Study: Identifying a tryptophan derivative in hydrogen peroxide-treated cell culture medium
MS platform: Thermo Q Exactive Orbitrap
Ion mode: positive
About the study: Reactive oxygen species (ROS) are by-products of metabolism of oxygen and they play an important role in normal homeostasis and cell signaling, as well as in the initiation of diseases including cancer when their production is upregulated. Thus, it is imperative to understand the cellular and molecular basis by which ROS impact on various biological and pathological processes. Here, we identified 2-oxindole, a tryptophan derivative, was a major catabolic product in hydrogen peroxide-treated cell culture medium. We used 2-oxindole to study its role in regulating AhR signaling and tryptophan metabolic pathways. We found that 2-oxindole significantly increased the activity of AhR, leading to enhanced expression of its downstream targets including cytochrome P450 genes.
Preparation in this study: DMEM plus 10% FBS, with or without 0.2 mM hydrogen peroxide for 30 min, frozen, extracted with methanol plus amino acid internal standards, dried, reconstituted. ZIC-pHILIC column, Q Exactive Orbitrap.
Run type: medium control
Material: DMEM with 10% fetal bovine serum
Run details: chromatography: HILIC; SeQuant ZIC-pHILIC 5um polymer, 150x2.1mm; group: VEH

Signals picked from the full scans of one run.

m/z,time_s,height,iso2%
283.5884,856,6.2e4,-
268.1032,856,4.6e4,-
282.5849,856,3.9e4,-
270.1100,856,3.5e4,-
281.0799,856,2.6e4,-
263.0865,857,6.0e4,-
272.1167,857,5.8e4,-
249.0710,857,4.3e4,-
255.0910,857,4.0e4,-
257.0977,859,5.8e4,-
253.0842,859,3.6e4,-
254.0876,859,2.8e4,-
184.0284,860,6.6e4,-
313.1067,861,2.7e5,4
224.9784,861,3.8e4,-
142.9479,861,3.3e4,-
340.0269,863,6.6e4,-
164.9202,863,5.6e4,-
263.0532,863,2.8e4,-
212.1495,864,9.5e4,-
198.9429,864,5.4e4,-
240.9557,864,3.0e4,-
212.0379,866,1.0e5,-
467.1875,867,3.6e4,-
176.9611,869,1.7e5,-
137.9830,870,2.0e5,-
319.0954,870,2.7e4,-
104.1264,871,1.3e5,-
244.0229,874,9.8e4,-
593.0023,874,8.1e4,-
74.1084,874,6.2e4,-
230.9944,874,5.3e4,-
139.0500,874,5.0e4,-
135.0233,874,3.5e4,-
937.9823,874,2.7e4,-
363.0143,876,1.4e5,-
202.9964,876,8.2e4,12
478.0084,876,6.9e4,-
292.9410,876,6.7e4,-
707.9955,876,5.2e4,-
